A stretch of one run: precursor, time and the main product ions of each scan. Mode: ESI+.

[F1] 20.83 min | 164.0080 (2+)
120.9661(100)
57.0702(14)
58.0736(14)
89.0596(13)
90.0631(11)
56.0578(7)
55.0545(3)

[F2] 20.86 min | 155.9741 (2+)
110.0713(100)
150.9688(7)
132.9583(7)
95.0603(6)
83.0603(3)

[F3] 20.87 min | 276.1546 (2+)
84.0808(100)
130.0863(60)
147.1128(25)
167.1179(18)
85.0841(16)
213.1234(12)
130.0499(11)
84.0444(11)
129.1022(10)
259.1284(10)
70.0652(7)
175.1189(7)

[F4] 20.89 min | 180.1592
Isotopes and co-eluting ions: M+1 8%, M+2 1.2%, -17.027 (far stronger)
137.1073(100)
88.0215(41)
70.0652(41)
73.0313(36)

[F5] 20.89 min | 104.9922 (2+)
87.0440(100)
95.0491(50)
61.0285(23)
120.5013(23)
50.8354(22)
99.8611(22)
60.4031(22)
111.4558(22)
101.5511(21)
88.6325(20)
67.8322(20)
102.6653(20)
99.0043(19)
64.7954(18)
50.1436(17)
51.3724(16)

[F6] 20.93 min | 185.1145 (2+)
87.0998(100)
185.1147(73)
124.9998(46)
126.0031(27)
61.0843(14)
60.0810(8)
98.9841(3)

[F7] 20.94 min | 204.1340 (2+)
84.0807(100)
187.1077(14)
129.1022(8)
204.1342(6)

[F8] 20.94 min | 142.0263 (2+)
57.0702(100)
55.0545(44)
142.0264(18)
60.0446(15)
97.0648(10)
83.0855(10)
101.0962(10)
118.9673(9)
119.0189(7)
125.1075(4)
98.0965(4)
91.6218(4)
114.0915(3)

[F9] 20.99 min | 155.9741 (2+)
110.0712(100)
95.0603(6)
132.9582(5)
150.9688(5)

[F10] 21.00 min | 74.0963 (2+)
74.0964(100)
56.0497(1)
57.0337(1)

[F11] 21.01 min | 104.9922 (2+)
87.0441(100)
61.0286(44)
95.0490(37)
95.9186(26)
122.4698(23)
93.2076(21)
74.5853(21)
102.7729(21)
97.3041(20)
81.3901(20)
90.5262(19)
58.5576(19)
63.0492(19)
52.1814(19)
56.7065(19)
63.4759(18)
56.4380(18)
70.0175(18)
83.6215(18)
58.2454(17)
61.7777(16)

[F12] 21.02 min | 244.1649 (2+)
84.0807(100)
101.1073(12)
129.1021(11)
116.0706(9)
147.1127(6)
70.0652(5)
244.1652(5)
227.1387(4)
209.1284(3)

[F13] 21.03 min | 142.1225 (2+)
57.0702(100)
55.0546(38)
142.1227(19)
60.0446(11)
83.0855(10)
97.0648(8)
101.0961(7)
118.9673(7)
119.0189(6)

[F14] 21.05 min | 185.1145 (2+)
185.1148(100)
87.0998(91)
124.9998(44)
126.0032(28)
61.0844(12)
60.0810(9)
98.9841(4)

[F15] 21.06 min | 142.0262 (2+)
57.0702(100)
55.0545(45)
142.0265(19)
60.0446(15)
83.0854(14)
97.0647(10)
118.9673(10)
101.0960(8)
98.0963(7)
119.0189(4)

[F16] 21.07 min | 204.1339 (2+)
84.0807(100)
187.1077(13)
129.1022(8)
141.1022(7)
204.1341(6)
126.0549(4)
84.0444(3)
138.0550(3)

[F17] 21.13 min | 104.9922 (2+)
87.0440(100)
79.0542(37)
95.0490(31)
120.6077(23)
80.6237(20)
108.7432(19)
121.1596(19)
50.5218(18)
59.1231(18)
91.9383(18)
67.2771(17)
60.6790(17)
58.0294(17)
61.4438(16)
70.7131(16)

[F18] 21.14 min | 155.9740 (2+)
110.0712(100)
150.9688(7)
95.0603(7)
132.9582(7)
83.0603(3)

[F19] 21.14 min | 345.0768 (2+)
122.0712(100)
126.0372(20)
224.0139(10)
81.0447(3)

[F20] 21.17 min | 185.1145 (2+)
185.1148(100)
87.0998(70)
124.9998(32)
126.0032(17)
61.0844(11)
60.0810(4)
86.0964(4)

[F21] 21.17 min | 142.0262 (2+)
57.0701(100)
55.0545(44)
142.0263(18)
60.0446(17)
83.0855(14)
101.0961(11)
97.0648(10)
118.9674(9)
119.0191(8)
98.0964(6)

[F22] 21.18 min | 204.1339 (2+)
84.0807(100)
141.1022(17)
187.1077(12)
126.0549(8)
138.0549(8)
129.1022(7)
204.1343(7)
84.0444(6)
130.0864(4)
130.1419(4)

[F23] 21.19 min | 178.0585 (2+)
178.0587(100)
88.0215(38)
133.0371(30)
118.9674(16)
163.1355(15)
172.9523(7)
120.9661(5)
154.9647(4)
135.1043(3)
111.7534(3)
159.7485(3)
84.8730(3)
106.5123(3)
80.9518(2)
95.4878(2)
80.9131(2)
88.0000(2)
65.3309(2)
58.2379(2)
50.0200(2)
51.5690(2)
58.6510(2)

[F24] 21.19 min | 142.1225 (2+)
57.0702(100)
55.0546(50)
142.1227(20)
60.0446(16)
83.0855(10)
101.0961(8)
97.0648(8)
119.0191(7)
118.9676(6)

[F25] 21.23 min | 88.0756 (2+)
88.0756(100)
70.0652(36)
72.9981(5)
60.0446(2)
71.0491(1)

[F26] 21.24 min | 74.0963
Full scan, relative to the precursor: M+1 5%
74.0964(100)
57.0338(1)

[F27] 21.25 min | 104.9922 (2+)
87.0440(100)
91.6226(35)
95.0491(29)
123.0233(26)
59.0493(25)
61.0287(23)
77.1994(22)
72.0631(21)
103.2518(19)
73.8088(19)
70.4104(18)
84.8276(18)
74.4012(18)
58.0625(18)
60.5081(17)
52.2232(16)

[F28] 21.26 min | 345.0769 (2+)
122.0713(100)
126.0372(19)
224.0140(9)
81.0447(3)

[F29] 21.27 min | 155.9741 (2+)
110.0712(100)
95.0603(6)
150.9688(4)
132.9582(3)
83.0603(3)

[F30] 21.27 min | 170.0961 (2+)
170.0966(100)
124.0870(38)
111.0917(24)
92.0494(8)
93.0573(8)
109.0761(6)
70.0652(4)
72.0808(4)
68.0496(2)
96.0682(2)
59.0606(1)

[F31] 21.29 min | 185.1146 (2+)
185.1147(100)
87.0997(69)
124.9998(35)
126.0030(18)
61.0843(8)
60.0810(7)
72.0807(4)
86.0964(2)

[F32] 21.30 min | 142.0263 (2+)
57.0702(100)
55.0545(48)
60.0446(17)
142.0265(14)
83.0855(12)
97.0648(10)
101.0961(8)
118.9674(8)
119.0189(7)
59.0494(3)

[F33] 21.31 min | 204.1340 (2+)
84.0807(100)
141.1022(30)
126.0549(12)
138.0550(11)
187.1076(9)
84.0444(8)
129.1022(8)
204.1342(7)
113.1153(7)
130.1418(6)
130.0863(6)
144.0654(5)
112.1120(4)
129.1386(4)

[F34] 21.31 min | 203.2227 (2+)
129.1386(100)
112.1120(97)
84.0808(10)
72.0808(6)
58.0654(5)
203.2230(5)

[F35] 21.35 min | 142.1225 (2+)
57.0701(100)
55.0545(38)
142.1226(16)
60.0446(12)
83.0855(11)
97.0646(10)
119.0189(9)
118.9674(8)
98.0964(6)
101.0962(6)
125.1073(3)

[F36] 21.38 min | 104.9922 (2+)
87.0439(100)
91.6219(69)
103.0542(26)
61.0286(21)
95.0491(17)
77.8995(15)
94.9666(14)
109.8305(14)
66.2130(14)
99.5087(13)
111.5952(13)
117.6533(13)
90.5990(12)
63.0590(12)
62.2486(11)

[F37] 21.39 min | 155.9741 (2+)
110.0712(100)
132.9582(8)
150.9688(8)
95.0603(6)
111.9843(3)

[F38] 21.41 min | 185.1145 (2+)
185.1147(100)
87.0997(51)
124.9998(30)
126.0031(16)
60.0809(6)
61.0842(6)
86.0964(2)
72.0807(2)

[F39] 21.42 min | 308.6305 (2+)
85.0283(100)
128.0705(53)
274.1392(41)
145.0971(37)
97.0284(35)
238.1182(33)
76.0215(28)
127.0389(26)
256.1288(24)
61.0286(23)
91.0389(21)
162.0218(20)
69.0335(18)
130.0862(17)
84.0443(16)
145.0494(14)
84.0807(12)
81.0334(11)
73.0284(11)
100.0756(10)
210.1236(10)
109.0283(10)
225.1232(9)
292.1499(9)
130.0497(8)
163.1075(8)
179.0484(8)
239.1021(7)

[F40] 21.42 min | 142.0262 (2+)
57.0701(100)
55.0545(36)
91.6222(17)
60.0446(13)
83.0854(11)
142.0264(11)
118.9674(9)
97.0648(8)
101.0962(7)
119.0190(6)
98.0964(5)

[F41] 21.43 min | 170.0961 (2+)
170.0965(100)
124.0869(33)
111.0916(21)
93.0572(8)
92.0494(8)
109.0760(6)
70.0652(3)
72.0807(3)
68.0496(2)
96.0681(2)
59.0605(1)

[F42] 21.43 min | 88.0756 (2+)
88.0756(100)
70.0651(34)
72.9980(4)
60.0446(2)
71.0491(2)
56.0497(2)

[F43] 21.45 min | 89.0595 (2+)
89.0596(100)
72.0444(16)
72.0807(14)
91.6228(4)
58.0290(4)
98.7032(3)
73.4178(3)
105.5560(3)
54.8094(3)
87.0040(3)
65.5721(3)
82.5583(2)
91.3417(2)
85.6107(2)
84.7402(2)
51.7116(2)
62.1567(2)

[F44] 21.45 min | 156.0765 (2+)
110.0712(100)
156.0767(19)
132.9582(14)
150.9688(11)
95.0603(6)
111.9843(6)
70.9579(5)

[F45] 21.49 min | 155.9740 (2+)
110.0712(100)
132.9582(22)
150.9687(18)
111.9843(8)
95.0603(7)
70.9579(7)

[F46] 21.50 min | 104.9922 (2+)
87.0440(100)
61.0285(34)
95.0489(19)
88.0757(19)
65.0793(15)
63.6398(15)
59.9483(15)
88.0214(14)
56.6922(14)
56.8046(14)
60.5744(14)
82.3745(13)
50.4343(13)
54.2569(13)
57.7747(12)
53.5048(12)
60.5762(12)

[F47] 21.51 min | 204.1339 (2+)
84.0807(100)
129.1022(65)
130.0862(47)
147.1127(27)
141.1022(17)
204.1341(13)
187.1077(10)
138.0549(6)
101.1073(6)
126.0549(6)
84.0443(5)
130.1419(4)
186.1238(4)
169.0970(4)

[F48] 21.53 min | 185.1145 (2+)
185.1148(100)
87.0998(39)
124.9998(18)
126.0030(11)
61.0844(6)
86.0964(2)
60.0810(2)
72.0807(2)
129.0182(1)

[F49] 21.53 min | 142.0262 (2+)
57.0702(100)
55.0545(50)
118.9674(21)
119.0191(16)
83.0855(14)
142.0265(14)
60.0446(13)
97.0648(10)
101.0960(9)
98.0964(8)

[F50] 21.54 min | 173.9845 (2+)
131.9742(100)
150.9688(79)
132.9582(64)
149.9848(56)
111.9843(42)
155.9742(34)
173.9847(34)
129.9951(24)
70.9579(14)
191.9954(7)
88.9683(6)
90.9476(6)
72.9371(5)
132.0807(5)

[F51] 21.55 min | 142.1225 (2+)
57.0701(100)
55.0545(44)
142.1226(23)
118.9674(15)
60.0446(10)
83.0854(10)
119.0189(9)
97.0647(9)
101.0961(7)
98.0965(5)

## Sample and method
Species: Mus musculus
MS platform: Thermo Exactive Plus Orbitrap
This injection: method: HILIC, positive mode; material: bone marrow-derived macrophages; genotype: wild type; time: 9 h; treatment: cystine starvation; chromatography: HILIC; XBridge BEH Amide (150 x 2.1mm, 2.5um)
Study: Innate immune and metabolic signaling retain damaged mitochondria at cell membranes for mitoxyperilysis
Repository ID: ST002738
